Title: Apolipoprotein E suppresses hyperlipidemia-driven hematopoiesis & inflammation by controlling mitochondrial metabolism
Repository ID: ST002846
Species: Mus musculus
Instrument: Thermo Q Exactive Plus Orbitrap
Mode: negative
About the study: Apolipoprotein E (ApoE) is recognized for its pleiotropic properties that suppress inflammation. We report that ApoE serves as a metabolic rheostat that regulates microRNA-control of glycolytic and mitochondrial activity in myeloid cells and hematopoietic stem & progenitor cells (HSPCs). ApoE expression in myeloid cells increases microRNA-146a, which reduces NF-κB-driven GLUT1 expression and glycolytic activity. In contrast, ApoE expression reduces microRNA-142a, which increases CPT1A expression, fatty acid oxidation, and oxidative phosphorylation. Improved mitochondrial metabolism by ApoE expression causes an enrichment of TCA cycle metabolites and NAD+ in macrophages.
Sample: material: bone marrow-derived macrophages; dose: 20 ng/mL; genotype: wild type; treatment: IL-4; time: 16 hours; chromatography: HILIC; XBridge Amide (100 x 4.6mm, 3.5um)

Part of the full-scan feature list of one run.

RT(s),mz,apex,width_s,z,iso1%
195,369.9810,1.1e6,8,-,-
195,323.1483,5.9e5,12,-,-
195,171.1031,5.0e5,12,-,-
195,313.1662,5.0e5,15,-,-
195,345.2290,4.7e5,15,-,-
195,505.1356,4.1e5,7,-,-
195,63.8097,4.0e5,7,-,-
195,301.2388,3.9e5,10,-,-
195,325.2756,3.6e5,12,-,-
195,327.2545,3.5e5,13,-,-
195,266.0794,3.5e5,55,-,-
195,277.2177,3.5e5,7,-,-
195,279.0912,3.2e5,20,-,-
195,228.0517,3.2e5,13,-,-
195,339.1225,2.8e5,12,-,-
195,747.5222,2.6e5,8,1,63
195,60.2875,2.4e5,10,-,-
195,393.2684,2.1e5,7,-,-
195,355.1175,2.1e5,10,-,-
195,359.2447,2.1e5,15,-,-
195,357.1503,1.9e5,13,-,-
195,248.9736,1.7e5,32,-,-
195,341.2342,1.6e5,25,-,-
195,283.1195,1.5e5,30,-,-
195,259.0823,1.3e5,12,-,-
195,331.2497,1.3e5,12,-,-
195,369.2656,1.3e5,25,-,-
195,331.1567,1.3e5,15,-,-
195,431.3024,1.2e5,18,-,-
197,225.0624,1.2e6,8,-,-
197,165.0411,1.1e6,8,-,-
197,271.0826,9.9e5,8,-,-
197,497.2761,4.3e5,10,-,-
197,251.2020,3.8e5,13,-,-
197,311.2597,3.7e5,12,-,-
197,491.3052,3.3e5,7,-,-
197,281.1082,2.7e5,8,-,-
197,331.2134,2.7e5,17,-,-
197,391.2136,2.5e5,7,-,-
197,323.2225,2.4e5,23,-,-
197,515.2865,1.9e5,8,-,-
197,267.1273,1.8e5,22,-,-
197,79.9570,1.5e5,27,-,-
197,92.9282,1.3e5,27,-,-
197,117.0753,1.1e5,35,-,-
197,145.0502,1.0e5,7,-,-
197,387.2400,9.4e4,18,-,-
199,461.1827,1.1e6,8,1,29
199,287.2232,7.8e5,8,-,-
199,323.1903,4.3e5,8,-,-
199,325.1788,3.7e5,8,-,-
199,168.0305,3.3e5,7,-,-
199,337.1272,2.4e5,8,-,-
199,327.1456,2.3e5,20,-,-
199,301.1298,2.2e5,40,-,-
199,291.1969,1.9e5,10,-,-
199,249.1863,1.9e5,7,-,-
199,108.9021,1.8e5,28,-,-
199,339.2549,1.6e5,28,-,-
199,223.1343,1.6e5,33,-,-
199,305.1763,1.6e5,12,-,-
199,156.0055,1.3e5,32,-,-
200,273.1863,8.6e5,7,-,-
200,239.2020,8.5e5,13,-,-
200,313.2390,5.9e5,18,1,26
200,299.2233,5.3e5,18,-,-
200,299.0268,2.3e5,7,-,-
200,351.1124,1.4e5,18,-,-
200,254.1487,1.3e5,13,-,-
200,305.2338,9.6e4,12,-,-
202,144.0457,1.3e6,8,-,-
202,162.9032,8.3e5,13,-,-
202,135.0454,7.8e5,13,-,-
202,362.1730,6.7e5,8,-,-
202,169.0873,5.7e5,20,-,-
202,273.2073,5.5e5,10,-,-
202,164.9003,5.2e5,12,-,-
202,309.1745,4.8e5,8,-,-
202,295.1898,4.7e5,10,-,-
202,237.1864,4.4e5,12,-,-
202,225.0807,4.3e5,32,-,-
202,281.1551,3.7e5,10,-,-
202,311.1630,3.5e5,8,-,-
202,136.0168,2.5e5,7,-,-
202,85.0048,1.3e5,28,-,-
202,309.2441,1.0e5,17,-,-
204,283.2283,1.3e6,12,1,21
204,279.1606,8.9e5,8,-,-
204,291.1605,5.8e5,8,-,-
204,221.0492,4.5e5,12,-,-
204,327.2912,3.7e5,8,-,-
204,354.2479,3.7e5,8,-,-
204,297.1117,3.0e5,8,-,-
204,281.1368,3.0e5,7,-,-
204,313.2755,2.2e5,15,-,-
204,355.2501,2.1e5,13,-,-
204,339.1827,2.0e5,30,-,-
204,214.0360,1.7e5,8,-,-
204,357.2659,1.5e5,13,-,-
204,321.2441,1.3e5,10,-,-
204,281.2125,1.1e5,20,-,-
206,129.0560,1.2e6,15,-,-
206,281.1741,9.1e5,8,-,-
206,297.1478,8.7e5,8,-,-
206,271.1918,8.5e5,18,1,18
206,178.8808,6.8e5,12,-,-
206,155.8745,6.2e5,12,-,-
206,181.0180,5.7e5,17,-,-
206,378.1680,4.1e5,10,-,-
206,295.2284,3.7e5,17,-,-
206,157.8723,2.9e5,12,-,-
206,156.0669,2.5e5,12,-,-
206,417.1564,2.1e5,15,-,-
206,199.4633,2.1e5,7,-,-
206,325.2391,1.7e5,23,-,-
206,295.0861,1.6e5,58,-,-
206,330.1926,1.5e5,10,-,-
206,453.1334,1.5e5,13,-,-
206,405.1955,1.4e5,8,-,-
206,175.0015,1.2e5,7,-,-
206,232.9796,1.2e5,8,-,-
207,328.2323,1.2e6,7,1,33
207,259.1918,1.1e6,8,-,-
207,221.1221,5.7e5,10,-,-
207,365.2010,3.3e5,10,-,-
207,267.1392,3.2e5,10,-,-
207,367.1900,2.0e5,7,-,-
207,319.2284,1.9e5,25,-,-
207,68.9959,1.4e5,7,-,-
209,193.0544,1.3e6,8,-,-
209,249.1495,1.1e6,5,-,-
209,249.0326,1.0e6,8,-,-
209,251.0599,6.9e5,17,-,-
209,371.0604,6.2e5,8,-,-
209,339.1458,5.4e5,10,-,-
209,224.8039,5.2e5,7,-,-
209,362.7151,5.1e5,7,-,-
209,360.7155,4.9e5,7,-,-
209,167.0023,4.4e5,10,-,-
209,190.0183,4.4e5,13,-,-
209,246.8050,3.7e5,8,3,67
209,244.8072,3.6e5,8,-,-
209,305.1893,2.8e5,13,-,-
209,158.0097,2.6e5,8,-,-
209,147.9469,2.5e5,18,-,-
209,293.2126,1.8e5,20,-,-
209,239.0967,1.7e5,12,-,-
209,83.0255,1.4e5,30,-,-
211,223.7986,9.5e5,10,-,-
211,271.1190,9.4e5,17,1,13
211,287.1060,8.3e5,8,-,-
211,221.8009,7.4e5,10,-,-
211,209.0493,7.4e5,12,-,-
211,214.8332,6.4e5,10,-,-
211,225.7963,5.6e5,10,-,-
211,317.1976,5.5e5,12,-,-
211,212.8351,5.1e5,12,-,-
211,309.2078,4.3e5,10,-,-
211,571.1677,4.0e5,7,-,-
211,223.1707,3.7e5,17,-,-
211,196.0111,3.6e5,7,-,-
211,281.1434,3.0e5,5,-,-
211,211.0651,2.8e5,13,-,-
211,309.1923,2.7e5,7,-,-
211,283.1323,2.5e5,8,-,-
211,216.8307,2.3e5,8,-,-
211,158.0462,2.0e5,8,-,-
211,243.1161,1.9e5,7,-,-
211,351.1848,1.4e5,8,-,-
211,347.2085,1.1e5,17,-,-
211,293.1530,1.0e5,7,-,-
211,135.9713,9.8e4,16,-,-
211,309.1017,9.7e4,13,-,-
212,285.2439,9.1e5,10,1,24
212,253.1237,8.1e5,8,-,-
212,273.1497,2.9e5,7,-,-
212,297.1350,2.8e5,26,-,-
212,267.1216,2.8e5,7,-,-
212,283.0957,2.6e5,7,-,-
212,289.1028,2.6e5,7,-,-
212,309.1509,2.5e5,8,-,-
212,281.1054,2.3e5,12,-,-
212,311.1867,2.2e5,15,-,-
212,343.1411,2.2e5,12,-,-
212,286.1664,2.1e5,10,-,-
212,191.0850,1.9e5,7,-,-
212,297.1159,1.7e5,8,-,-
212,207.1065,1.5e5,12,-,-
212,332.2085,1.1e5,7,-,-
212,313.1300,1.1e5,17,-,-
212,385.2605,1.0e5,13,-,-
212,118.0413,1.0e5,10,-,-
212,260.1225,8.2e4,8,-,-
214,285.1348,8.0e5,30,1,16
214,219.1393,5.1e5,8,-,-
214,237.0443,4.0e5,18,-,-
214,327.2184,2.6e5,23,-,-
214,477.1777,2.1e5,17,-,-
214,230.0674,2.0e5,8,-,-
214,343.2499,1.9e5,20,-,-
214,241.0721,1.6e5,8,-,-
214,90.0280,1.1e5,21,-,-
214,263.1868,1.1e5,10,-,-
216,114.9365,1.3e6,25,-,-
216,127.8975,8.2e5,20,-,-
216,132.8681,8.0e5,28,-,-
216,224.1660,6.6e5,7,-,-
216,116.9347,6.4e5,21,-,-
216,237.0807,6.3e5,20,-,-
216,313.1813,5.5e5,8,-,-
216,134.8655,4.7e5,26,-,-
216,852.6210,4.3e5,7,1,60
216,315.1609,3.7e5,15,-,-
216,313.2025,3.2e5,31,-,-
216,307.2050,2.6e5,15,-,-
216,171.1318,2.1e5,7,-,-
216,295.1344,1.7e5,11,-,-
216,207.0123,1.5e5,8,-,-
216,353.2334,1.3e5,16,-,-
216,341.2705,1.2e5,13,-,-
216,343.1772,1.2e5,25,-,-
216,213.0233,1.1e5,8,-,-
216,145.0510,9.7e4,13,-,-
216,371.2450,9.4e4,11,-,-
216,129.0390,9.1e4,13,-,-
216,303.2181,7.5e4,7,-,-
217,866.5996,8.7e5,7,1,49
217,311.2233,5.6e5,25,-,-
217,868.6140,4.4e5,7,1,62
217,826.6024,4.4e5,7,-,-
217,181.9921,3.5e5,10,-,-
217,257.0492,3.2e5,8,-,-
217,864.5837,3.1e5,8,-,-
217,283.1191,3.1e5,10,-,-
217,136.8633,1.8e5,21,-,-
217,337.1689,1.6e5,22,-,-
217,277.1580,1.5e5,10,-,-
217,353.1992,1.1e5,15,-,-
217,369.2290,1.1e5,15,-,-
217,319.1770,8.7e4,7,-,-
219,840.5846,1.0e6,10,1,51
219,263.1327,8.1e5,25,-,-
219,774.5509,4.2e5,8,-,-
219,772.5352,3.3e5,8,1,61
219,249.1136,3.1e5,7,-,-
219,205.1237,2.8e5,15,-,-
219,185.0281,1.9e5,10,-,-
219,165.0196,1.4e5,20,-,-
220,87.0455,7.2e5,10,-,-
220,750.5508,6.1e5,8,1,40
220,844.6157,4.5e5,10,1,40
220,195.0337,4.0e5,10,-,-
220,236.1057,3.1e5,8,-,-
220,221.1549,2.7e5,8,-,-
220,776.5647,2.5e5,7,-,-
220,305.1249,1.3e5,13,-,-
220,169.8778,8.3e4,8,-,-
222,818.5976,1.0e6,8,1,45
222,115.0038,8.6e5,10,-,-
222,137.0247,8.4e5,8,-,-
222,155.0717,7.9e5,18,-,-
222,188.0391,7.8e5,8,-,-
222,746.5173,7.1e5,8,1,46
222,816.5820,7.0e5,8,1,54
222,193.1237,6.6e5,7,-,-
222,199.0616,6.0e5,23,-,-
222,329.1532,5.7e5,8,-,-
222,214.9886,5.0e5,8,-,-
222,345.1481,4.1e5,11,-,-
222,235.1707,3.6e5,8,-,-
222,764.5274,2.8e5,7,1,50
222,315.1971,2.6e5,8,-,-
222,210.1503,2.1e5,7,-,-
222,198.0776,1.6e5,8,-,-
222,143.0352,1.2e5,7,-,-
222,82.0302,9.3e4,11,-,-
224,197.0493,4.6e5,15,-,-
224,766.5471,4.5e5,7,1,60
224,253.1813,3.9e5,11,-,-
224,209.0128,3.0e5,11,-,-
224,393.1332,2.7e5,7,-,-
224,159.0302,2.6e5,7,-,-
224,131.0352,2.2e5,8,-,-
224,279.1608,1.4e5,7,-,-
224,337.2028,1.3e5,7,-,-
224,277.1120,1.1e5,16,-,-
225,303.0490,1.1e6,8,-,-
225,341.1613,1.1e6,8,-,-
225,257.1035,9.5e5,13,-,-
225,790.5697,9.4e5,8,1,46
225,289.1660,8.2e5,16,1,11
225,449.1514,8.2e5,10,1,23
225,255.1011,5.1e5,8,-,-
225,251.1657,4.6e5,13,-,-
225,164.0720,4.5e5,7,-,-
225,297.2077,4.3e5,26,-,-
225,193.0907,4.2e5,7,-,-
225,315.2183,3.2e5,23,-,-
225,788.5524,1.5e5,12,-,-
225,94.9807,9.2e4,16,-,-
227,249.0441,1.1e6,10,-,-
227,127.0767,9.7e5,8,-,-
227,267.0910,7.8e5,12,-,-
227,313.2388,6.5e5,10,-,-
227,169.1237,5.7e5,10,-,-
227,249.1173,5.5e5,13,-,-
227,239.1656,5.3e5,18,-,-
227,230.1189,4.4e5,8,-,-
227,181.0180,3.3e5,8,-,-
227,277.0075,3.1e5,13,-,-
227,137.0359,3.0e5,10,-,-
227,237.1500,2.5e5,21,-,-
227,279.0045,2.4e5,7,-,-
227,325.2023,2.2e5,15,-,-
227,99.0815,2.1e5,10,-,-
227,355.1762,2.0e5,13,-,-
227,265.1811,1.9e5,5,-,-
229,269.1761,7.8e5,16,1,25
229,235.1017,7.4e5,10,-,-
229,342.1753,4.4e5,7,-,-
229,325.1664,4.0e5,23,-,-
229,293.1400,3.6e5,7,-,-
229,101.0608,3.2e5,13,-,-
229,223.1707,3.2e5,10,-,-
229,119.9762,1.7e5,17,-,-
229,259.0825,1.7e5,13,-,-
229,223.1118,1.6e5,10,-,-
229,267.0546,1.3e5,16,-,-
230,251.1326,1.3e6,7,-,-
230,271.1918,1.3e6,8,1,14
230,183.0336,1.2e6,8,-,-
230,245.1034,1.2e6,7,-,-
230,231.1240,1.2e6,10,-,-
230,261.1346,1.2e6,12,1,12
230,271.1553,1.2e6,12,1,19
230,227.0929,1.2e6,8,-,-
230,554.3485,1.1e6,5,-,-
230,834.5348,1.0e6,5,-,-
230,287.1505,1.0e6,8,-,-
230,883.5425,1.0e6,5,1,50
230,229.1085,9.9e5,15,-,-
230,273.2074,9.8e5,8,-,-
230,267.1241,9.5e5,8,-,-
230,211.1343,9.4e5,15,-,-
230,323.1540,9.1e5,7,-,-
230,275.1503,8.6e5,12,-,-
230,207.0703,8.4e5,7,-,-
230,197.1187,8.3e5,8,-,-
230,526.2947,8.1e5,7,-,-
230,401.0881,7.9e5,5,-,-
230,259.1190,7.9e5,12,-,-
230,156.9967,7.8e5,7,-,-
230,309.1387,7.7e5,8,-,-
230,582.3801,7.7e5,5,-,-
230,524.2786,7.7e5,7,-,-
230,287.1867,7.4e5,10,-,-
230,225.1136,7.1e5,8,-,-
230,297.1713,7.0e5,8,-,-
230,836.5525,6.8e5,5,-,-
230,127.1131,6.5e5,7,-,-
230,351.1855,6.5e5,8,-,-
230,299.1869,6.3e5,23,-,-
230,365.1186,6.3e5,5,-,-
230,124.9916,6.2e5,7,-,-
230,349.1333,6.2e5,7,-,-
230,143.0716,6.2e5,8,-,-
230,283.1557,6.1e5,8,-,-
230,810.5356,6.1e5,5,1,54
230,285.1711,5.7e5,15,-,-
230,528.3087,5.5e5,5,-,-
230,315.1262,5.4e5,8,-,-
230,552.2736,5.4e5,5,-,-
230,524.2999,5.4e5,5,-,-
230,248.0600,5.3e5,5,-,-
230,554.2910,5.2e5,7,-,-
230,289.1021,5.1e5,7,-,-
230,348.0862,4.9e5,7,-,-
230,149.0610,4.7e5,10,-,-
230,165.0230,4.6e5,7,-,-
230,205.0873,4.5e5,8,-,-
230,182.0462,4.4e5,8,-,-
230,303.1455,4.4e5,12,-,-
230,383.2086,4.4e5,8,-,-
230,281.1422,4.4e5,8,-,-
230,478.2945,4.4e5,5,-,-
230,279.1269,4.3e5,7,-,-
230,303.1817,4.2e5,10,-,-
230,301.1663,4.0e5,23,-,-
230,299.1506,4.0e5,26,-,-
230,155.1081,3.9e5,13,-,-
230,153.0924,3.9e5,7,-,-
230,247.1555,3.8e5,8,-,-
230,228.1034,3.6e5,8,-,-
230,243.0878,3.6e5,10,-,-
230,299.2234,3.5e5,13,-,-
230,183.1029,3.5e5,15,-,-
230,315.2548,3.4e5,12,-,-
230,167.1081,3.3e5,7,-,-
230,315.1455,3.3e5,8,-,-
230,308.1170,3.3e5,7,-,-
